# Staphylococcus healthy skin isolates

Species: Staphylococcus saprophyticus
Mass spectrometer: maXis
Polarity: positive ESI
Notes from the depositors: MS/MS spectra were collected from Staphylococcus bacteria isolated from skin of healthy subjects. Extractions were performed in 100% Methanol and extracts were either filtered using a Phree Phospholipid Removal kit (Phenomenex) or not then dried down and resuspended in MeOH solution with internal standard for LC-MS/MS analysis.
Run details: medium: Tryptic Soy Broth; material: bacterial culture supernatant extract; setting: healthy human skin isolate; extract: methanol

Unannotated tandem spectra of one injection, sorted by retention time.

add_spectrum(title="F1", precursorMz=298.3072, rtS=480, mz_array=[102.089,116.108,122.921,183.061,213.175,254.064,257.248,280.278,298.305], intensity_array=[10,7,2,11,2,8,4,7,100])

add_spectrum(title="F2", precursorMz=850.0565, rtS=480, mz_array=[227.918,248.909,259.164,317.937,321.925,322.907,413.925,425.197,431.955,448.690,466.816,481.689,543.934,563.949,583.993,651.227,655.977,675.970,676.976,807.990,808.978,850.045], intensity_array=[14,27,11,12,12,11,12,10,12,20,15,12,11,15,11,13,16,16,12,100,29,58])

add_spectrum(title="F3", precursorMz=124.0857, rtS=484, mz_array=[123.079,123.926,123.968,124.064,124.086], intensity_array=[6,6,8,39,100])

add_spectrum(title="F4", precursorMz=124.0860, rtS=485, mz_array=[123.068,123.093,124.084,124.225], intensity_array=[14,19,100,6])

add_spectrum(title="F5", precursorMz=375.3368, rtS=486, mz_array=[206.939,233.058,251.079,341.306,359.328,375.340], intensity_array=[16,8,11,9,13,100])

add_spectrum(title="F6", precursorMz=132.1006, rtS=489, mz_array=[86.096,87.098,121.953,132.099], intensity_array=[25,15,9,100])

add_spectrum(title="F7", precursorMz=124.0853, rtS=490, mz_array=[102.951,124.086], intensity_array=[14,100])

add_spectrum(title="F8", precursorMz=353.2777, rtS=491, mz_array=[89.040,187.150,222.045,233.231,251.251,254.139,284.819,310.990,313.016,331.304,332.303], intensity_array=[65,94,50,94,87,67,51,100,53,82,39])

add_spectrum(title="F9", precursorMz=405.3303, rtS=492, mz_array=[195.122,240.260,259.135,291.062,316.850,318.368,341.144,383.201,403.159,405.331], intensity_array=[9,6,4,3,1,2,5,7,4,100])

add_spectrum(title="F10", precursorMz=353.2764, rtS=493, mz_array=[155.115,331.250,331.288,331.319,349.324,349.722,351.246,353.276], intensity_array=[11,6,8,7,12,3,7,100])

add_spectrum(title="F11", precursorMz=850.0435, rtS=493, mz_array=[118.077,173.991,224.990,236.959,248.919,250.926,288.002,318.927,337.928,357.954,359.931,411.933,519.272,523.959,543.941,635.978,655.978,675.971,807.860,807.997,809.001,830.182], intensity_array=[6,7,5,9,6,7,9,5,5,5,5,7,5,5,8,5,6,10,5,100,22,7])

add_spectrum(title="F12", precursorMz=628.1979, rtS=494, mz_array=[223.057,224.057,225.037,265.019,266.986,267.003,281.054,283.051,284.046,285.004,287.001,297.079,299.056,355.068,356.084,359.025,360.032,371.096,372.095,373.098,429.084,445.121], intensity_array=[27,12,17,12,11,12,19,13,11,25,10,20,24,80,21,16,10,100,43,20,13,46])

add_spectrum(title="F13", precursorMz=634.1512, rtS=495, mz_array=[101.066,140.069,142.942,194.993,223.069,242.844,243.161,297.085,300.041,372.102,373.089,374.059,375.091,448.142,503.299,576.892,589.322,620.749,631.426,631.505,632.467,634.152], intensity_array=[15,55,28,40,41,20,16,26,19,83,38,26,29,47,27,22,15,26,19,23,31,100])

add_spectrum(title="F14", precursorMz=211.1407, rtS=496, mz_array=[169.079,183.148,211.142], intensity_array=[19,12,100])

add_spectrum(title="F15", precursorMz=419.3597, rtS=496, mz_array=[184.868,209.105,224.081,246.070,332.329,345.296,373.351,385.226,401.292,401.348,402.279,402.328,417.254,417.292,417.325,419.362], intensity_array=[8,9,12,7,9,6,21,10,3,67,9,27,10,13,10,100])

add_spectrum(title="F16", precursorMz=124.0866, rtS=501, mz_array=[123.089,123.104,124.038,124.087], intensity_array=[4,12,8,100])

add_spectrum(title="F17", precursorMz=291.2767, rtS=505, mz_array=[233.084,234.033,267.907,291.278], intensity_array=[17,15,16,100])

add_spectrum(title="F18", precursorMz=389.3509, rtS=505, mz_array=[82.940,148.967,149.023,167.034,190.897,191.895,193.179,281.046,282.819,342.772,350.176,387.153,387.222,389.353], intensity_array=[15,14,38,14,15,9,16,10,12,8,5,3,5,100])

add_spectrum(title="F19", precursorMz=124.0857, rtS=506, mz_array=[123.076,123.091,124.087,124.336], intensity_array=[4,11,100,1])

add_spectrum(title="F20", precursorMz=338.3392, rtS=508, mz_array=[97.098,100.081,100.115,111.079,111.114,139.110,149.134,163.160,170.141,184.890,197.185,198.172,205.183,233.183,240.228,254.244,255.240,263.231,268.254,303.298,321.302,338.336], intensity_array=[6,6,6,9,11,8,9,7,6,6,6,12,9,6,5,6,9,7,8,21,17,100])

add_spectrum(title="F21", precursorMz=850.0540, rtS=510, mz_array=[184.878,200.871,234.178,237.106,248.906,277.133,293.904,320.942,348.978,359.942,407.334,432.965,440.004,527.273,543.927,563.959,676.003,805.589,807.912,808.004,809.005,850.050], intensity_array=[9,11,14,8,9,9,13,16,15,7,9,8,11,11,9,8,9,10,18,100,15,35])

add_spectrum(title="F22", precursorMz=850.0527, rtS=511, mz_array=[245.939,246.922,268.792,284.813,291.948,298.901,322.927,324.897,340.913,349.147,359.943,372.996,443.674,459.188,482.980,507.192,521.005,574.011,654.366,675.907,807.986,809.008], intensity_array=[10,14,13,24,15,18,10,13,11,11,25,17,15,14,14,14,12,13,10,11,100,14])

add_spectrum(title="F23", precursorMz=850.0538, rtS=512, mz_array=[175.119,184.893,219.102,233.166,256.973,299.924,300.059,316.854,316.962,325.103,368.983,451.948,469.728,471.952,524.948,632.646,675.993,679.583,693.987,808.005,809.000,810.034], intensity_array=[7,9,7,6,7,10,7,6,9,7,9,18,9,8,10,10,8,7,8,100,20,6])

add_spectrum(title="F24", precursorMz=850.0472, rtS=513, mz_array=[175.132,184.883,225.044,228.906,229.913,245.936,299.061,319.926,352.765,357.927,391.928,431.955,543.972,563.971,584.004,635.939,675.995,695.970,807.918,808.005,809.023,850.052], intensity_array=[8,11,10,7,7,9,8,10,9,7,14,9,17,14,7,8,23,8,9,100,28,33])

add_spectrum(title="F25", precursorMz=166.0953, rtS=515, mz_array=[80.948,120.081,124.068,124.088], intensity_array=[59,57,89,100])

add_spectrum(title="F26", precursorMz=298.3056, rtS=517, mz_array=[137.087,154.079,186.146,197.150,198.196,223.055,242.247,257.206,298.309], intensity_array=[11,6,9,11,7,10,8,7,100])

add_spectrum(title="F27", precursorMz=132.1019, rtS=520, mz_array=[86.081,86.095,121.956,132.099], intensity_array=[17,37,17,100])

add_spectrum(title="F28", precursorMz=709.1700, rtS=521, mz_array=[223.060,315.945,374.094,375.091,432.079,707.078,707.169,709.163], intensity_array=[6,5,5,5,5,9,100,38])

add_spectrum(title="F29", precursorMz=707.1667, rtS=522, mz_array=[175.131,204.099,223.073,257.039,271.080,299.081,301.057,316.086,355.076,359.023,360.982,371.080,371.114,373.099,419.347,431.062,432.088,433.083,445.112,506.094,523.441,707.161], intensity_array=[30,15,15,11,15,23,28,12,15,15,15,14,13,50,17,12,12,12,13,12,13,100])

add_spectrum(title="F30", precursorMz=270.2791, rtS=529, mz_array=[158.462,159.433,159.738,203.608], intensity_array=[31,58,100,42])

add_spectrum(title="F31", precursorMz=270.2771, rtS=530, mz_array=[137.057,235.146,253.430], intensity_array=[84,100,41])

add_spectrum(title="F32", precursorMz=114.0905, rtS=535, mz_array=[113.068,114.066,114.091,114.142], intensity_array=[13,18,100,4])

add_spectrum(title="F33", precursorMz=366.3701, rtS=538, mz_array=[125.124,167.171,196.092,226.273,251.215,296.284,331.352,349.240,349.689,349.855,350.088,366.366], intensity_array=[29,5,23,9,26,22,25,10,7,6,7,100])

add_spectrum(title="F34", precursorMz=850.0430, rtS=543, mz_array=[186.109,189.104,190.898,227.911,246.926,254.973,255.909,344.983,371.108,471.970,488.963,496.131,515.999,563.976,655.990,675.966,685.432,808.003,808.976,808.997,809.990,850.035], intensity_array=[13,8,11,13,11,8,8,11,10,7,8,9,9,18,9,12,17,100,16,13,8,22])

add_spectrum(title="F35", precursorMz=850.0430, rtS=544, mz_array=[175.985,200.960,237.939,299.920,319.927,327.064,334.080,339.937,354.080,410.932,424.218,551.316,563.952,583.986,663.322,663.468,675.954,685.403,808.011,808.938,808.987,850.044], intensity_array=[9,8,12,8,8,10,10,8,10,7,8,11,13,16,8,9,14,17,100,9,9,55])

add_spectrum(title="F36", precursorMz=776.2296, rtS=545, mz_array=[223.061,224.066,225.040,266.999,281.054,285.009,297.074,299.060,300.061,355.065,356.063,357.066,359.021,371.102,372.099,373.105,429.098,445.114,495.267,503.105,519.131,693.996], intensity_array=[60,21,19,18,19,44,28,95,24,100,29,26,45,93,64,23,32,62,17,25,22,69])

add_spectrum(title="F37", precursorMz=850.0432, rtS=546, mz_array=[183.087,231.897,244.927,297.082,319.916,339.939,349.989,353.260,359.935,401.962,431.939,446.127,521.938,601.438,655.998,664.393,675.987,763.401,807.998,808.857,808.965,809.015], intensity_array=[9,6,9,6,11,6,8,6,6,10,7,7,7,8,12,6,19,6,100,11,13,16])

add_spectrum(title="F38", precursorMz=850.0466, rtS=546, mz_array=[87.042,185.110,188.078,247.161,297.941,299.056,319.930,360.931,371.089,451.928,451.964,582.021,636.961,655.981,663.420,675.981,685.441,686.427,807.816,807.989,808.997,850.050], intensity_array=[9,10,6,7,7,6,13,7,6,9,8,8,6,10,15,16,15,10,7,100,24,45])

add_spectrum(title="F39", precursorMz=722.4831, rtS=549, mz_array=[307.104,327.078,328.047,363.171,383.137,384.139,439.201,440.206,495.266,496.264,551.253,551.324,552.326,606.653,607.387,607.435,608.387,609.390,663.457,664.443,665.458,685.416], intensity_array=[8,21,8,8,30,13,58,11,42,24,9,50,23,7,56,12,17,8,100,29,17,16])

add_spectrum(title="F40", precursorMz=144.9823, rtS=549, mz_array=[103.955,121.964,144.980], intensity_array=[45,100,58])

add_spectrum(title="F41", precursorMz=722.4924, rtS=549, mz_array=[186.030,213.008,327.072,328.085,383.135,385.144,439.205,440.213,447.322,495.092,495.264,496.236,496.284,551.331,552.348,607.371,608.396,663.452,664.466,685.435,686.345,719.568], intensity_array=[8,8,35,8,27,9,36,20,9,9,42,11,27,27,14,37,18,100,33,19,8,8])

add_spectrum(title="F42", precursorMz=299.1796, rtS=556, mz_array=[82.938,140.902,154.081,195.139,216.180,297.219,299.176], intensity_array=[11,21,3,20,20,4,100])

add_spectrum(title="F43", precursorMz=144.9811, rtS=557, mz_array=[103.955,121.955,122.059,122.969,144.979], intensity_array=[18,38,9,13,100])

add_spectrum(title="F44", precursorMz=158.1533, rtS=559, mz_array=[116.947,158.155], intensity_array=[18,100])

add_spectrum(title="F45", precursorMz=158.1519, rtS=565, mz_array=[102.093,117.058,117.942,133.970,135.973,148.953,158.151], intensity_array=[13,13,11,11,13,11,100])

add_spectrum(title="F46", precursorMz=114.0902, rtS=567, mz_array=[114.090,114.233], intensity_array=[100,7])

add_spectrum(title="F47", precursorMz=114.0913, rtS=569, mz_array=[113.432,114.054,114.090,114.330], intensity_array=[7,13,100,4])

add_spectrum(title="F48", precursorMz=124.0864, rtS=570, mz_array=[124.041,124.058,124.087,124.180], intensity_array=[3,10,100,1])

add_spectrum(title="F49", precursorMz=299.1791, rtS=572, mz_array=[238.965,297.117,299.178], intensity_array=[13,15,100])

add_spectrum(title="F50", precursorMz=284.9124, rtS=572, mz_array=[118.954,202.863,215.871,243.885,244.885,245.883,251.912,261.894,262.893,263.871,263.897,267.208,279.910,281.902,283.228], intensity_array=[26,15,22,29,23,21,16,100,27,17,68,30,18,46,15])

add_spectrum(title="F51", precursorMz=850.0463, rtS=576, mz_array=[182.988,223.056,225.059,228.898,266.994,355.054,359.010,359.930,371.100,372.087,373.085,398.339,451.955,543.962,563.964,655.992,675.981,807.904,807.995,808.973,809.015,850.056], intensity_array=[7,12,6,6,6,7,7,5,11,8,8,6,5,8,8,6,10,6,100,22,19,35])

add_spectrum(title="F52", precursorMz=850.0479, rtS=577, mz_array=[179.141,227.856,265.009,355.064,359.951,371.096,372.101,429.078,445.112,521.642,563.958,635.969,644.390,655.978,675.934,675.980,676.979,808.001,808.070,808.993,816.213,850.055], intensity_array=[6,7,6,11,6,18,8,6,10,8,6,6,6,8,6,15,7,100,7,16,7,28])

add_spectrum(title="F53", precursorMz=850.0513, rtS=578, mz_array=[163.071,216.956,227.907,285.015,286.017,291.211,299.067,355.070,356.072,371.100,391.940,431.952,471.946,543.965,565.268,694.011,807.339,807.898,808.006,808.992,810.283,850.063], intensity_array=[7,8,10,7,10,9,9,22,7,10,6,12,7,6,6,7,8,7,100,26,6,32])

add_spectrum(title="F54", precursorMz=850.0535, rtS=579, mz_array=[176.002,319.930,329.991,355.080,359.036,373.083,411.835,411.948,431.924,432.086,445.099,447.123,469.372,574.395,583.934,675.920,675.987,807.994,809.016,815.219,834.952,850.050], intensity_array=[10,11,11,11,10,10,10,12,10,10,13,12,10,11,13,10,13,100,9,12,11,37])

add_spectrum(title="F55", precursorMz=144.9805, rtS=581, mz_array=[121.963,144.983], intensity_array=[9,100])

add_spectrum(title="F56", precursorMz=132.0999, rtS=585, mz_array=[86.080,86.096,87.010,132.099], intensity_array=[9,16,4,100])

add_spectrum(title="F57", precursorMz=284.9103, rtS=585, mz_array=[125.080,155.105,202.869,204.845,210.881,220.880,225.087,228.881,233.894,235.868,240.080,245.886,256.871,261.894,262.893,263.881,279.903,280.909,281.868,281.905,283.084,283.179], intensity_array=[16,21,16,11,13,17,9,14,21,13,15,14,10,100,33,15,56,14,9,10,11,16])

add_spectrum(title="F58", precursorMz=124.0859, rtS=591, mz_array=[102.781,124.084], intensity_array=[6,100])

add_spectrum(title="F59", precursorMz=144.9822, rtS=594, mz_array=[103.952,118.941,121.967,144.980], intensity_array=[6,7,89,100])

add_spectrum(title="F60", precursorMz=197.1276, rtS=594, mz_array=[169.137,170.132,179.076,180.098,197.124], intensity_array=[29,13,16,16,100])

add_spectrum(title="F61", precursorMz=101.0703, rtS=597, mz_array=[101.070], intensity_array=[100])
